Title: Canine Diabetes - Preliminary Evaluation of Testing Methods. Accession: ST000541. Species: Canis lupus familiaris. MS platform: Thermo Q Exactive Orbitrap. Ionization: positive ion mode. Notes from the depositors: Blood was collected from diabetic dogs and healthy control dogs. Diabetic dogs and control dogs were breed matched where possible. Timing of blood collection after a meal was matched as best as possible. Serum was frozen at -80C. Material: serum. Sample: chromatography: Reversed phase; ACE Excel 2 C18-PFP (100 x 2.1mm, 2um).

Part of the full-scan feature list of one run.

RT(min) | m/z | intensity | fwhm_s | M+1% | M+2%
11.97 | 763.5618 | 9.9e4 | 12 | - | -
11.97 | 392.7722 | 9.2e4 | 9 | - | -
11.97 | 381.7814 | 8.6e4 | 11 | 51 | -
11.98 | 102.0073 | 1.9e5 | 13 | - | -
11.98 | 498.8548 | 1.8e5 | 11 | 63 | -
11.98 | 624.9431 | 1.8e5 | 10 | 43 | -
12.00 | 490.3415 | 9.9e4 | 10 | 47 | -
12.01 | 762.5564 | 2.2e5 | 11 | - | -
12.03 | 89.5066 | 8.8e5 | 13 | - | -
12.03 | 89.0081 | 3.3e5 | 18 | - | -
12.03 | 624.4417 | 2.5e5 | 11 | - | -
12.03 | 593.9150 | 1.2e5 | 12 | - | -
12.03 | 615.9278 | 8.6e4 | 9 | 35 | -
12.04 | 485.3550 | 6.0e5 | 10 | 48 | -
12.04 | 602.4282 | 3.3e5 | 11 | 71 | -
12.04 | 476.8419 | 2.2e5 | 12 | 63 | -
12.04 | 487.8326 | 1.5e5 | 12 | 72 | -
12.04 | 468.3277 | 1.0e5 | 9 | 52 | -
12.04 | 209.1894 | 9.2e4 | 6 | - | -
12.05 | 528.4099 | 3.0e5 | 8 | - | -
12.05 | 296.2552 | 2.1e5 | 3 | - | -
12.05 | 110.9903 | 9.9e4 | 8 | - | -
12.08 | 718.5301 | 2.7e5 | 11 | 26 | -
12.08 | 185.1532 | 2.5e5 | 6 | - | -
12.08 | 697.4887 | 1.5e5 | 10 | 63 | -
12.09 | 181.0855 | 1.1e5 | 3 | - | -
12.11 | 277.1792 | 7.7e5 | 3 | 17 | -
12.11 | 230.2473 | 6.2e5 | 3 | - | -
12.11 | 580.4157 | 3.6e5 | 12 | 64 | -
12.11 | 262.1431 | 3.0e5 | 3 | - | -
12.12 | 463.3420 | 6.4e5 | 12 | 53 | -
12.12 | 454.8287 | 2.0e5 | 11 | 55 | -
12.12 | 675.4695 | 1.7e5 | 9 | 92 | -
12.12 | 465.8194 | 1.6e5 | 11 | 55 | -
12.12 | 276.1929 | 1.4e5 | 3 | - | -
12.12 | 571.9021 | 1.4e5 | 12 | 47 | -
12.12 | 446.3154 | 1.1e5 | 12 | 64 | -
12.12 | 582.8927 | 9.0e4 | 12 | 60 | -
12.14 | 558.4023 | 5.4e5 | 11 | 57 | -
12.14 | 89.0081 | 3.1e5 | 8 | - | -
12.14 | 549.8890 | 1.9e5 | 9 | 60 | -
12.14 | 541.3763 | 8.2e4 | 8 | - | -
12.14 | 534.7115 | 8.1e4 | 12 | - | -
12.16 | 70.0125 | 3.1e5 | 9 | - | -
12.16 | 216.0957 | 1.7e5 | 4 | - | -
12.16 | 333.1664 | 1.7e5 | 3 | - | -
12.16 | 424.3020 | 9.3e4 | 10 | 65 | -
12.18 | 171.1377 | 6.4e5 | 3 | 11 | -
12.18 | 441.3288 | 6.1e5 | 10 | 48 | -
12.18 | 674.5042 | 2.8e5 | 11 | 15 | -
12.18 | 209.1532 | 2.6e5 | 5 | - | -
12.18 | 653.4623 | 2.3e5 | 11 | 82 | -
12.18 | 527.8757 | 2.1e5 | 12 | 25 | -
12.18 | 432.8154 | 2.0e5 | 11 | 68 | -
12.18 | 153.1272 | 1.7e5 | 4 | - | -
12.18 | 443.8064 | 1.6e5 | 12 | 57 | -
12.18 | 864.6243 | 1.3e5 | 9 | 49 | -
12.18 | 560.8799 | 1.2e5 | 10 | - | -
12.18 | 92.5032 | 9.8e4 | 19 | - | -
12.19 | 89.5066 | 9.7e5 | 9 | - | -
12.19 | 536.3896 | 5.1e5 | 12 | 60 | -
12.19 | 186.2213 | 2.6e5 | 3 | - | -
12.19 | 114.0913 | 2.2e5 | 3 | - | -
12.19 | 342.2629 | 2.2e5 | 3 | - | -
12.19 | 290.2682 | 1.4e5 | 3 | - | -
12.19 | 227.2001 | 1.3e5 | 5 | - | -
12.19 | 519.7015 | 1.2e5 | 11 | - | -
12.19 | 534.3761 | 9.4e4 | 12 | - | -
12.20 | 538.8671 | 1.4e5 | 12 | 60 | -
12.22 | 528.3769 | 1.2e5 | 12 | 44 | -
12.22 | 309.1688 | 1.1e5 | 3 | - | -
12.22 | 285.2040 | 8.2e4 | 4 | - | -
12.23 | 484.3836 | 1.9e5 | 7 | 27 | -
12.23 | 102.0646 | 9.1e4 | 13 | - | -
12.23 | 520.0366 | 9.0e4 | 9 | 70 | -
12.24 | 419.3155 | 3.5e5 | 11 | 44 | -
12.24 | 505.0258 | 1.4e5 | 10 | 71 | -
12.26 | 630.4775 | 2.8e5 | 10 | - | -
12.26 | 376.2009 | 1.9e5 | 5 | - | -
12.26 | 820.5977 | 1.7e5 | 10 | 60 | -
12.26 | 410.8022 | 1.6e5 | 11 | 56 | -
12.26 | 622.9358 | 1.0e5 | 11 | 73 | -
12.26 | 519.3629 | 1.0e5 | 12 | - | -
12.26 | 726.5092 | 9.3e4 | 11 | - | -
12.27 | 514.3762 | 5.7e5 | 11 | 58 | -
12.27 | 631.4452 | 2.7e5 | 12 | 74 | -
12.27 | 102.0059 | 1.7e5 | 19 | - | -
12.27 | 600.9225 | 1.4e5 | 11 | 75 | -
12.27 | 490.3503 | 1.2e5 | 9 | 66 | -
12.27 | 402.2890 | 1.0e5 | 11 | 41 | -
12.27 | 633.9272 | 8.1e4 | 10 | 55 | -
12.29 | 89.0081 | 2.9e5 | 7 | - | -
12.29 | 505.8627 | 2.8e5 | 10 | 50 | -
12.29 | 540.4097 | 2.7e5 | 6 | 26 | -
12.29 | 516.8537 | 1.7e5 | 11 | 58 | -
12.30 | 421.7930 | 1.5e5 | 11 | - | -
12.30 | 497.3494 | 9.3e4 | 12 | 80 | -
12.30 | 611.9139 | 8.7e4 | 11 | 80 | -
12.31 | 609.4361 | 3.3e5 | 12 | 74 | -
12.31 | 92.5031 | 9.9e4 | 7 | - | -
12.31 | 553.7246 | 9.0e4 | 11 | 88 | -
12.33 | 413.2861 | 1.7e5 | 3 | - | -
12.33 | 373.2939 | 1.3e5 | 3 | - | -
12.33 | 255.1947 | 8.7e4 | 5 | - | -
12.33 | 388.7892 | 8.1e4 | 10 | - | -
12.34 | 129.1272 | 6.7e5 | 3 | - | -
12.34 | 89.0081 | 3.1e5 | 3 | - | -
12.34 | 483.8496 | 2.5e5 | 10 | 60 | -
12.34 | 111.1164 | 1.6e5 | 4 | - | -
12.34 | 183.1740 | 1.6e5 | 10 | - | -
12.34 | 475.3362 | 1.1e5 | 10 | 66 | -
12.34 | 277.1770 | 1.0e5 | 6 | - | -
12.34 | 502.2918 | 9.5e4 | 4 | - | -
12.34 | 539.0480 | 9.1e4 | 13 | - | -
12.34 | 570.3947 | 8.3e4 | 8 | 61 | -
12.34 | 579.4114 | 8.1e4 | 13 | - | -
12.36 | 492.3631 | 6.3e5 | 12 | 49 | -
12.36 | 329.0041 | 2.2e5 | 3 | - | -
12.36 | 327.0071 | 2.1e5 | 3 | - | -
12.36 | 776.5718 | 2.0e5 | 10 | 49 | 17
12.36 | 682.4833 | 2.0e5 | 13 | 72 | -
12.36 | 185.1531 | 1.9e5 | 11 | - | -
12.36 | 494.8406 | 1.7e5 | 10 | - | -
12.36 | 704.4959 | 1.5e5 | 13 | 76 | -
12.38 | 587.4216 | 3.8e5 | 11 | 66 | -
12.38 | 718.4505 | 2.6e5 | 3 | - | -
12.38 | 578.9096 | 1.7e5 | 12 | 29 | -
12.38 | 493.3657 | 1.0e5 | 13 | 32 | -
12.38 | 589.9003 | 1.0e5 | 12 | 61 | -
12.38 | 128.1068 | 8.7e4 | 4 | - | -
12.38 | 524.7083 | 8.1e4 | 9 | 58 | -
12.40 | 177.0543 | 6.9e5 | 3 | - | -
12.40 | 223.0959 | 6.4e5 | 3 | - | -
12.40 | 149.0230 | 1.8e5 | 3 | - | -
12.41 | 354.2840 | 8.0e5 | 4 | 20 | -
12.41 | 470.3497 | 5.7e5 | 11 | 55 | -
12.41 | 586.4514 | 2.2e5 | 9 | - | -
12.41 | 556.8967 | 1.9e5 | 9 | 68 | -
12.41 | 163.1326 | 1.0e5 | 4 | - | -
12.41 | 548.3837 | 9.7e4 | 12 | 52 | -
12.41 | 495.3422 | 8.1e4 | 11 | - | -
12.43 | 565.4098 | 4.8e5 | 11 | 60 | -
12.43 | 272.2578 | 1.4e5 | 4 | - | -
12.43 | 524.3692 | 1.1e5 | 21 | - | -
12.43 | 509.6980 | 1.1e5 | 11 | - | -
12.44 | 191.1425 | 6.4e5 | 3 | - | -
12.44 | 660.4702 | 2.4e5 | 11 | 68 | -
12.44 | 567.8874 | 1.3e5 | 9 | 64 | -
12.44 | 299.1246 | 1.0e5 | 3 | - | -
12.44 | 94.0649 | 8.5e4 | 132 | - | -
12.45 | 461.8361 | 2.0e5 | 12 | 64 | -
12.45 | 213.1479 | 1.4e5 | 4 | - | -
12.47 | 732.5456 | 2.0e5 | 11 | 37 | -
12.47 | 472.8273 | 1.6e5 | 12 | 59 | -
12.47 | 453.3232 | 9.1e4 | 10 | 58 | -
12.47 | 922.6653 | 8.4e4 | 11 | - | -
12.48 | 278.2083 | 3.5e5 | 15 | 16 | -
12.48 | 534.8835 | 1.8e5 | 11 | 21 | -
12.50 | 89.0081 | 3.3e5 | 9 | - | -
12.50 | 545.8748 | 1.2e5 | 12 | 69 | -
12.50 | 526.3696 | 1.0e5 | 8 | 56 | -
12.51 | 543.3965 | 4.5e5 | 12 | 72 | -
12.51 | 638.4573 | 3.1e5 | 11 | 72 | -
12.51 | 439.8233 | 1.7e5 | 11 | 68 | -
12.51 | 311.1845 | 1.2e5 | 4 | 26 | -
12.51 | 878.6394 | 1.0e5 | 11 | 39 | -
12.51 | 200.2005 | 8.7e4 | 5 | - | -
12.51 | 451.3160 | 8.3e4 | 11 | - | -
12.52 | 407.3006 | 1.1e6 | 4 | 24 | -
12.52 | 228.1196 | 6.7e5 | 3 | 16 | -
12.52 | 84.0637 | 4.7e5 | 64 | - | -
12.52 | 257.6191 | 2.4e5 | 3 | - | -
12.52 | 423.2952 | 2.0e5 | 4 | - | -
12.52 | 405.2845 | 1.5e5 | 3 | - | -
12.52 | 414.2146 | 1.1e5 | 3 | - | -
12.52 | 211.1687 | 9.1e4 | 20 | - | -
12.54 | 448.3365 | 4.6e5 | 11 | 48 | -
12.54 | 535.3854 | 1.1e5 | 12 | - | -
12.54 | 607.9305 | 1.0e5 | 11 | 87 | -
12.54 | 431.3099 | 9.5e4 | 8 | 54 | -
12.54 | 629.9435 | 9.2e4 | 10 | 78 | -
12.55 | 468.3077 | 6.8e5 | 4 | 24 | -
12.55 | 521.3838 | 5.2e5 | 12 | 53 | -
12.55 | 256.2264 | 3.7e5 | 15 | - | -
12.55 | 542.3229 | 2.9e5 | 3 | 31 | -
12.55 | 450.8144 | 1.5e5 | 10 | - | -
12.56 | 199.1688 | 7.9e5 | 3 | - | -
12.56 | 209.1531 | 7.6e5 | 3 | 15 | -
12.56 | 111.1165 | 5.0e5 | 3 | - | -
12.56 | 616.4438 | 3.4e5 | 11 | 67 | -
12.56 | 217.1793 | 2.1e5 | 3 | - | -
12.56 | 193.1219 | 1.6e5 | 4 | - | -
12.56 | 712.0059 | 1.2e5 | 11 | - | -
12.56 | 189.6066 | 1.1e5 | 3 | - | -
12.58 | 89.0081 | 3.5e5 | 5 | - | -
12.58 | 512.8705 | 1.8e5 | 11 | 57 | -
12.58 | 502.2922 | 9.4e4 | 6 | - | -
12.58 | 618.9214 | 9.3e4 | 9 | 82 | -
12.59 | 89.5066 | 1.1e6 | 20 | - | -
12.59 | 688.5197 | 1.8e5 | 10 | - | -
12.60 | 523.8615 | 1.6e5 | 10 | - | -
12.60 | 711.5041 | 1.3e5 | 11 | 39 | -
12.60 | 102.0623 | 1.2e5 | 19 | - | -
12.60 | 504.3570 | 1.1e5 | 11 | 47 | -
12.62 | 211.1323 | 2.7e5 | 3 | - | -
12.62 | 585.9176 | 1.3e5 | 11 | 65 | -
12.62 | 834.6133 | 1.2e5 | 12 | 53 | -
12.62 | 428.8011 | 1.2e5 | 8 | 45 | -
12.62 | 542.4251 | 1.2e5 | 8 | - | -
12.63 | 426.3234 | 2.5e5 | 9 | 59 | -
12.63 | 494.3234 | 2.2e5 | 4 | 30 | -
12.63 | 689.4869 | 1.4e5 | 10 | 87 | -
12.63 | 598.4517 | 1.2e5 | 6 | - | -
12.63 | 417.8101 | 1.2e5 | 12 | 45 | -
12.63 | 311.1257 | 8.5e4 | 3 | - | -
12.65 | 594.4312 | 3.0e5 | 11 | 61 | -
12.65 | 518.3235 | 2.6e5 | 4 | 29 | -
12.66 | 499.3708 | 4.2e5 | 11 | 56 | -
12.66 | 490.8571 | 1.6e5 | 11 | 56 | -
12.67 | 104.1068 | 3.4e5 | 5 | - | -
12.67 | 290.2083 | 2.9e5 | 4 | - | -
12.67 | 268.2264 | 2.5e5 | 4 | - | -
12.67 | 290.6384 | 2.3e5 | 3 | - | -
12.67 | 501.8481 | 1.5e5 | 8 | 47 | -
12.67 | 288.2890 | 9.1e4 | 3 | - | -
12.67 | 335.2187 | 8.1e4 | 5 | - | -
12.69 | 209.1167 | 4.6e5 | 3 | - | -
12.69 | 180.1016 | 2.3e5 | 3 | - | -
12.69 | 667.4779 | 1.5e5 | 11 | 69 | -
12.70 | 572.4175 | 2.9e5 | 11 | 69 | -
12.70 | 219.1949 | 2.0e5 | 3 | - | -
12.70 | 236.2213 | 1.2e5 | 3 | - | -
12.70 | 563.9042 | 1.1e5 | 11 | 65 | -
12.71 | 368.2783 | 1.5e5 | 3 | - | -
12.73 | 790.5870 | 1.1e5 | 11 | 51 | -
12.74 | 477.3575 | 2.7e5 | 12 | 59 | -
12.74 | 544.3372 | 1.8e5 | 8 | 37 | -
12.74 | 644.4932 | 1.0e5 | 10 | - | -
12.76 | 208.0983 | 8.1e5 | 3 | - | -
12.76 | 437.1925 | 3.4e5 | 4 | 26 | -
12.76 | 197.1531 | 1.7e5 | 6 | - | -
12.76 | 415.2110 | 1.6e5 | 3 | - | -
12.76 | 225.1481 | 1.1e5 | 3 | - | -
12.76 | 185.6263 | 8.7e4 | 34 | - | -
12.77 | 299.2572 | 2.7e5 | 3 | - | -
12.77 | 281.2467 | 1.8e5 | 3 | - | -
12.77 | 219.1375 | 1.1e5 | 3 | - | -
12.78 | 111.0508 | 1.7e5 | 12 | - | -
12.78 | 197.5363 | 1.4e5 | 3 | - | -
12.78 | 468.8443 | 1.3e5 | 12 | 47 | -
12.78 | 219.1739 | 1.1e5 | 3 | - | -
12.80 | 89.5066 | 1.1e6 | 12 | - | -
12.80 | 104.1068 | 3.2e5 | 7 | - | -
12.80 | 266.6382 | 2.4e5 | 3 | 30 | -
12.80 | 92.5031 | 1.6e5 | 30 | - | -
12.80 | 275.6247 | 1.5e5 | 6 | - | -
12.80 | 645.4619 | 1.4e5 | 13 | 100 | -
12.80 | 541.8912 | 1.1e5 | 12 | 71 | -
12.80 | 516.3054 | 9.8e4 | 3 | - | -
12.81 | 550.4054 | 2.5e5 | 12 | 65 | -
12.81 | 183.1740 | 9.4e4 | 8 | - | -
12.81 | 718.5121 | 8.6e4 | 8 | - | -
12.84 | 227.2000 | 1.8e5 | 4 | - | -
12.84 | 623.4520 | 1.7e5 | 12 | 75 | -
12.84 | 249.1820 | 1.4e5 | 3 | - | -
12.85 | 110.9889 | 1.7e5 | 30 | - | -
12.85 | 92.5032 | 1.5e5 | 4 | - | -
12.85 | 214.2524 | 1.2e5 | 5 | - | -
12.87 | 746.5609 | 1.0e5 | 8 | 46 | -
12.87 | 614.9380 | 9.8e4 | 6 | 50 | -
12.87 | 446.8310 | 9.2e4 | 8 | 51 | -
12.88 | 478.2920 | 3.6e5 | 3 | - | -
12.88 | 455.3445 | 2.2e5 | 11 | 56 | -
12.88 | 251.1635 | 2.2e5 | 3 | - | -
12.88 | 696.4996 | 9.2e4 | 11 | 79 | -
12.90 | 89.0081 | 4.3e5 | 3 | - | -
12.90 | 528.3895 | 2.7e5 | 10 | 64 | -
12.90 | 299.2187 | 2.7e5 | 3 | - | -
12.90 | 294.2632 | 2.1e5 | 3 | - | -
12.90 | 91.0084 | 1.9e5 | 51 | - | -
12.90 | 277.2366 | 1.6e5 | 3 | - | -
12.91 | 502.2920 | 3.8e5 | 3 | - | -
12.91 | 674.4861 | 1.0e5 | 10 | - | -
12.91 | 519.8783 | 9.7e4 | 11 | 70 | -
12.92 | 526.2918 | 2.1e5 | 3 | - | -
12.92 | 592.9251 | 8.8e4 | 9 | 67 | -
12.94 | 92.5031 | 1.4e5 | 6 | - | -
12.94 | 265.1791 | 1.1e5 | 3 | - | -
12.95 | 281.2468 | 7.0e5 | 3 | 18 | -
12.95 | 228.1239 | 6.1e5 | 3 | - | -
12.95 | 219.1374 | 5.9e5 | 3 | 23 | -
12.95 | 317.2677 | 5.0e5 | 3 | - | -
12.95 | 111.5187 | 4.8e5 | 87 | - | -
12.95 | 255.1925 | 3.7e5 | 3 | - | -
12.95 | 185.1532 | 3.0e5 | 8 | - | -
12.95 | 229.1214 | 2.5e5 | 3 | - | -
12.95 | 233.2104 | 2.4e5 | 3 | - | -
12.95 | 484.3843 | 2.1e5 | 10 | 29 | -
12.95 | 339.2497 | 1.9e5 | 3 | - | -
12.95 | 601.4374 | 1.6e5 | 11 | 62 | -
12.95 | 227.1237 | 1.6e5 | 3 | - | -
12.95 | 263.2363 | 1.0e5 | 3 | - | -
12.96 | 84.0637 | 4.5e5 | 7 | - | -
12.96 | 542.3208 | 4.0e5 | 4 | - | -
12.96 | 289.6302 | 2.3e5 | 3 | 36 | -
12.98 | 279.6462 | 5.7e5 | 4 | 31 | -
12.98 | 288.6325 | 5.3e5 | 4 | 34 | -
12.98 | 287.6325 | 1.8e5 | 4 | - | -
12.98 | 566.3208 | 1.3e5 | 3 | - | -
12.98 | 299.6325 | 1.0e5 | 3 | - | -
12.98 | 287.1340 | 8.7e4 | 3 | - | -
12.98 | 433.3310 | 8.3e4 | 12 | - | -
12.99 | 233.1894 | 3.3e5 | 3 | - | -
12.99 | 291.6461 | 3.2e5 | 4 | 31 | -
12.99 | 300.6326 | 3.1e5 | 4 | 34 | -
12.99 | 568.3384 | 2.4e5 | 4 | 38 | -
12.99 | 301.6302 | 1.2e5 | 3 | - | -
12.99 | 746.4830 | 1.2e5 | 3 | - | -
13.00 | 440.3574 | 2.8e5 | 10 | 27 | -
13.00 | 506.3790 | 1.7e5 | 12 | - | -
13.00 | 579.9274 | 9.0e4 | 10 | - | -
13.02 | 250.1179 | 4.7e5 | 4 | - | -
13.03 | 526.2921 | 3.8e5 | 4 | - | -
13.03 | 267.6093 | 2.5e5 | 3 | - | -
13.03 | 258.6228 | 2.3e5 | 3 | - | -
13.03 | 259.1896 | 2.2e5 | 3 | - | -
13.03 | 266.6094 | 1.1e5 | 3 | - | -
13.03 | 279.6092 | 9.6e4 | 3 | - | -
13.04 | 502.2919 | 8.0e5 | 3 | 31 | -
13.04 | 396.3311 | 3.6e5 | 10 | 25 | -
13.04 | 482.3233 | 2.0e5 | 3 | - | -
13.04 | 401.2864 | 1.3e5 | 10 | 25 | -
13.06 | 89.0081 | 4.9e5 | 10 | - | -
13.06 | 197.1895 | 1.9e5 | 11 | - | -
13.06 | 579.4260 | 1.3e5 | 11 | - | -
13.06 | 269.2083 | 9.8e4 | 5 | - | -
13.06 | 506.8799 | 9.3e4 | 12 | - | -
13.06 | 652.4728 | 8.2e4 | 10 | 63 | -
13.07 | 110.9892 | 2.0e5 | 33 | - | -
13.08 | 209.1531 | 8.1e5 | 4 | 13 | -
13.10 | 352.3053 | 5.6e5 | 6 | 18 | -
13.10 | 335.2779 | 2.0e5 | 10 | 22 | -
13.10 | 357.2602 | 1.8e5 | 10 | 19 | -
13.10 | 590.3212 | 1.5e5 | 2 | - | -
13.10 | 557.4117 | 1.3e5 | 10 | 62 | -
13.10 | 303.6460 | 1.1e5 | 3 | - | -
13.10 | 630.4605 | 1.1e5 | 8 | - | -
13.10 | 312.6324 | 1.1e5 | 3 | - | -
13.11 | 300.6325 | 9.0e5 | 4 | 37 | -
13.11 | 291.6461 | 7.7e5 | 4 | 35 | -
13.11 | 104.1068 | 7.4e5 | 6 | - | -
13.11 | 566.3207 | 6.9e5 | 4 | 31 | -
13.11 | 301.6303 | 3.5e5 | 3 | 46 | -
13.11 | 299.6326 | 2.9e5 | 4 | 29 | -
13.11 | 120.0253 | 2.7e5 | 4 | - | -
13.11 | 299.1342 | 1.2e5 | 4 | - | -
13.11 | 84.0576 | 8.2e4 | 34 | - | -
13.12 | 287.6326 | 1.1e6 | 4 | 29 | -
13.12 | 239.1272 | 7.4e5 | 4 | - | -
13.12 | 287.1341 | 4.4e5 | 4 | - | -
13.12 | 548.2987 | 2.3e5 | 3 | 47 | -
13.12 | 197.1532 | 2.0e5 | 6 | - | -
13.12 | 290.6297 | 1.8e5 | 4 | - | -
13.12 | 539.3115 | 1.3e5 | 3 | - | -
13.12 | 217.1218 | 1.1e5 | 6 | - | -
13.12 | 121.0232 | 1.1e5 | 6 | - | -
13.12 | 271.6577 | 9.3e4 | 3 | - | -
13.14 | 308.2787 | 4.5e5 | 10 | 19 | -
13.14 | 295.1897 | 3.1e5 | 6 | 15 | -
13.14 | 291.2521 | 2.7e5 | 10 | 16 | -
13.15 | 263.1999 | 3.8e5 | 3 | - | -
13.15 | 92.5032 | 1.5e5 | 6 | - | -
13.16 | 140.0679 | 1.1e6 | 18 | - | -
13.16 | 89.0081 | 4.5e5 | 6 | - | -
13.16 | 130.5330 | 1.1e5 | 155 | - | -
13.18 | 228.2680 | 5.9e5 | 6 | 13 | -
13.18 | 297.2416 | 1.6e5 | 3 | - | -
13.19 | 440.3574 | 1.7e5 | 4 | - | -
13.19 | 316.2837 | 1.3e5 | 3 | - | -
13.19 | 484.3650 | 8.7e4 | 10 | - | -
13.21 | 199.1688 | 3.2e5 | 4 | - | -
13.21 | 313.2341 | 3.1e5 | 11 | 18 | -
13.21 | 570.3539 | 2.1e5 | 4 | - | -
13.21 | 269.2081 | 1.7e5 | 10 | - | -
13.21 | 247.2260 | 1.0e5 | 6 | - | -
13.22 | 112.0477 | 8.2e4 | 4 | - | -
13.23 | 89.0081 | 5.0e5 | 3 | - | -
13.23 | 396.3310 | 2.0e5 | 5 | - | -
13.23 | 193.5035 | 1.6e5 | 89 | - | -
13.23 | 535.3996 | 8.3e4 | 11 | 67 | -
13.24 | 91.0084 | 2.2e5 | 31 | - | -
13.24 | 92.5031 | 1.8e5 | 8 | - | -
13.26 | 255.2311 | 3.2e5 | 4 | - | -
13.26 | 528.3074 | 1.7e5 | 2 | - | -
13.26 | 250.1769 | 1.1e5 | 23 | - | -
13.26 | 508.3389 | 8.7e4 | 5 | - | -
13.29 | 352.3055 | 2.6e5 | 4 | 25 | -
13.29 | 357.2602 | 1.2e5 | 5 | - | -
13.29 | 335.2783 | 1.0e5 | 4 | - | -
13.31 | 302.3045 | 7.4e5 | 4 | 20 | -
